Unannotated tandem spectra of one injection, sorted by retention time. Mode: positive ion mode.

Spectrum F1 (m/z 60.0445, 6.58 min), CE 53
60.0448; 100%
60.0812; 11%

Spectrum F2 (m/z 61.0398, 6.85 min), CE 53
61.0401; 100%

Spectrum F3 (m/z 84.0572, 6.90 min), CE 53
56.0500; 100%
64.9586; 13%
74.0965; 23%

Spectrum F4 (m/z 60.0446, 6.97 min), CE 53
60.0449; 100%
60.0812; 5%

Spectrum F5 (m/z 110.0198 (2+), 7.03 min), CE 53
53.1019; 43%
72.6051; 45%
78.2199; 38%
81.1912; 44%
91.9473; 66%
91.9531; 100%
97.0446; 43%
105.6729; 52%
124.0464; 45%
138.3476; 41%
143.8921; 44%
151.7364; 41%
164.6313; 48%
179.4343; 38%

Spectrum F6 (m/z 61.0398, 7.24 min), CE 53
61.0401; 100%

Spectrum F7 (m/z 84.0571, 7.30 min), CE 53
56.0500; 100%
61.0288; 16%
64.0245; 14%
74.0966; 22%

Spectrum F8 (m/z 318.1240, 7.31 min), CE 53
60.0570; 15%
63.0177; 100%
85.0286; 12%
120.9662; 14%
190.9523; 14%
228.9059; 15%
252.1791; 14%
256.8154; 13%
278.1259; 13%

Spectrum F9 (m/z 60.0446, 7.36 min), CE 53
60.0449; 100%
60.0812; 8%

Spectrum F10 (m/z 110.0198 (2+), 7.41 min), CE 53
61.9378; 86%
66.5282; 95%
74.7654; 87%
81.2870; 95%
206.8913; 100%

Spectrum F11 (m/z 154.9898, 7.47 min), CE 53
50.9335; 76%
64.9300; 90%
81.0737; 98%
114.0921; 100%

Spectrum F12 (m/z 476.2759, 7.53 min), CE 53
67.0548; 37%
91.0545; 64%
98.9846; 100%
353.3619; 46%

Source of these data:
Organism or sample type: Rattus norvegicus
Acquired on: Thermo Q Exactive Orbitrap
Study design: Untargeted serum metabolomics of rats tested the effect of chronic social isolation, a depression model, and of chronic fluoxetine treatment. Group-housed control and isolated rats received fluoxetine or saline vehicle for 3 weeks.
Health: control (group housed)
Dose: 15 mg/kg/day
Time: 3 weeks treatment
Treatment: fluoxetine
Material: serum
Study: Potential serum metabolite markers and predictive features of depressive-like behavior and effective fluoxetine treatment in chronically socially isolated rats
